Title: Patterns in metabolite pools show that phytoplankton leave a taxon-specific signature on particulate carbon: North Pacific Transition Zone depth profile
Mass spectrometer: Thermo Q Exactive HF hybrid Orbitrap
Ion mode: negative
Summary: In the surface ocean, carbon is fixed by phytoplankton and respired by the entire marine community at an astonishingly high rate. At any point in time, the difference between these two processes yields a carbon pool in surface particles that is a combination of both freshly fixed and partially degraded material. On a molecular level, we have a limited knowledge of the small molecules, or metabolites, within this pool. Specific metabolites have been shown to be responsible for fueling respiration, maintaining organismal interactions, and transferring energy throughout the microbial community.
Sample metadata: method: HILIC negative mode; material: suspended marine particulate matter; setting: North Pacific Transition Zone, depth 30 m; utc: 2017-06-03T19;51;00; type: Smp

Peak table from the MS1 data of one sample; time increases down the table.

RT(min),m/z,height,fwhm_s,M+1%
9.69,108.995,3.6e5,10,-
9.69,60.948,2.8e5,13,-
9.69,61.027,1.8e5,19,-
9.69,216.099,1.2e5,19,-
9.69,165.040,1.0e5,28,-
9.69,158.008,6.2e4,13,-
9.71,170.996,3.7e5,38,-
9.71,138.859,2.5e5,38,-
9.71,237.125,2.4e5,33,-
9.71,61.036,2.2e5,8,-
9.71,140.071,1.5e5,45,-
9.71,150.055,1.2e5,12,-
9.71,119.034,8.4e4,12,-
9.71,102.055,8.1e4,24,-
9.71,100.039,7.6e4,5,-
9.72,176.092,1.2e5,12,-
9.72,257.939,7.2e4,9,-
9.74,111.019,7.9e4,28,-
9.74,215.074,6.6e4,9,-
9.75,219.099,1.9e5,15,-
9.75,165.019,1.8e5,28,-
9.75,280.060,1.7e5,15,-
9.75,60.979,1.6e5,12,-
9.75,417.181,1.6e5,13,-
9.75,166.036,1.5e5,12,-
9.75,61.005,1.4e5,16,-
9.75,175.072,7.9e4,4,-
9.76,227.565,1.3e5,14,-
9.76,168.061,9.3e4,8,-
9.76,100.960,8.5e4,13,-
9.76,229.072,6.6e4,7,-
9.78,179.056,3.0e5,12,-
9.78,163.062,1.3e5,15,-
9.78,246.110,1.0e5,13,-
9.78,319.098,1.0e5,9,-
9.78,85.028,9.0e4,16,-
9.78,189.077,8.1e4,7,-
9.78,105.045,7.1e4,12,-
9.79,61.017,4.2e5,5,-
9.79,169.098,1.8e5,23,-
9.79,125.035,6.7e4,11,-
9.79,200.093,6.5e4,8,-
9.81,187.108,5.9e5,9,-
9.81,61.017,2.7e5,3,-
9.81,204.038,1.5e5,9,-
9.81,350.084,8.4e4,14,-
9.81,108.937,6.2e4,9,-
9.82,180.066,4.9e5,35,-
9.82,330.168,1.2e5,25,-
9.82,107.043,1.1e5,6,-
9.82,122.035,1.0e5,12,-
9.82,112.998,8.8e4,33,-
9.82,110.035,8.8e4,12,-
9.82,107.024,8.6e4,16,-
9.82,114.019,7.0e4,15,-
9.84,166.063,2.6e5,11,-
9.84,202.040,2.3e5,9,-
9.84,258.183,1.7e5,16,-
9.84,71.013,1.6e5,37,-
9.84,227.560,1.3e5,15,-
9.84,135.894,1.2e5,30,-
9.84,197.068,7.2e4,9,-
9.84,64.000,6.3e4,8,-
9.85,92.024,1.7e5,7,-
9.85,459.140,1.5e5,10,-
9.85,171.067,1.3e5,9,-
9.85,82.029,9.8e4,11,-
9.85,509.226,9.7e4,4,-
9.85,255.110,8.2e4,19,-
9.85,416.075,5.3e4,6,-
9.87,249.971,9.5e4,21,-
9.88,60.983,5.4e5,11,-
9.88,209.024,1.3e5,12,-
9.88,304.016,7.7e4,12,-
9.88,162.067,5.8e4,8,-
9.90,125.000,5.6e5,9,-
9.90,206.082,2.4e5,9,-
9.90,216.043,1.6e5,10,-
9.90,61.027,1.5e5,10,-
9.91,94.924,6.1e5,12,-
9.91,138.022,1.5e5,14,-
9.91,317.147,6.6e4,10,-
9.91,132.899,5.5e4,10,-
9.93,194.804,1.7e5,62,-
9.93,196.801,1.6e5,13,-
9.93,60.957,1.3e5,6,-
9.93,60.979,7.5e4,9,-
9.93,136.877,6.5e4,9,-
9.93,157.015,6.0e4,8,-
9.93,294.160,5.3e4,7,-
9.94,134.897,6.4e4,5,-
9.96,168.043,6.3e4,12,-
9.97,96.921,1.5e5,15,-
9.97,157.036,8.6e4,13,-
9.97,168.077,6.0e4,8,-
9.99,182.093,2.7e5,11,-
9.99,124.006,8.0e4,7,-
9.99,162.842,6.5e4,21,-
9.99,293.115,4.5e4,13,-
10.00,61.017,2.1e5,11,-
